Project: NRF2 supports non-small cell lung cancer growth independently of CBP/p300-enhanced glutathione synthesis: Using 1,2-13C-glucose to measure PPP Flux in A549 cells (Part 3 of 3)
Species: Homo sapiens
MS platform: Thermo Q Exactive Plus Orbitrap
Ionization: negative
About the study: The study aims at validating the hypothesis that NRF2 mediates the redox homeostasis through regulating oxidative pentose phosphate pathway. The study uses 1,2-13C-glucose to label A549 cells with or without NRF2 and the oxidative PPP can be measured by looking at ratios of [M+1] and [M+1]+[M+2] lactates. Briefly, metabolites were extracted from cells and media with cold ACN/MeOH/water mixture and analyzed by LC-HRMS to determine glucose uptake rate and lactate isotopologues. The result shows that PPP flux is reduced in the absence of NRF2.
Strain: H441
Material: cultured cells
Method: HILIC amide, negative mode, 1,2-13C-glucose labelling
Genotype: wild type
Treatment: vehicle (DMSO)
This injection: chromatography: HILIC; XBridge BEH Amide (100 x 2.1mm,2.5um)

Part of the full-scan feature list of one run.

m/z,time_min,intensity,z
119.016,12.64,8.4e5,-
141.019,12.64,3.8e5,-
133.013,12.65,2.6e6,-
115.003,12.65,3.5e5,-
61.987,12.67,3.2e6,-
91.030,12.68,1.1e6,-
119.016,12.68,8.7e5,-
123.901,12.69,7.2e5,-
61.017,12.70,5.1e6,-
133.013,12.70,2.6e6,-
116.971,12.70,3.1e5,-
61.987,12.71,3.2e6,-
61.987,12.76,3.2e6,-
133.013,12.77,2.5e6,-
123.901,12.77,7.5e5,-
123.901,12.80,7.1e5,-
61.987,12.83,3.3e6,-
84.950,12.83,2.1e6,-
119.016,12.83,8.2e5,-
123.901,12.84,8.4e5,-
61.987,12.86,3.3e6,-
311.169,12.86,1.0e6,1
116.933,12.86,4.7e5,-
325.184,12.87,1.2e6,-
119.016,12.89,9.8e5,-
339.200,12.89,8.3e5,1
125.899,12.89,5.0e5,-
255.233,12.90,3.7e6,1
346.260,12.91,4.7e5,1
61.987,12.92,3.7e6,-
84.950,12.92,2.1e6,-
84.950,12.93,2.2e6,-
284.268,12.93,8.7e5,1
94.979,12.93,6.7e5,-
179.037,12.94,5.5e5,-
119.016,12.94,1.0e6,-
84.950,12.96,2.1e6,-
116.933,12.98,1.1e6,-
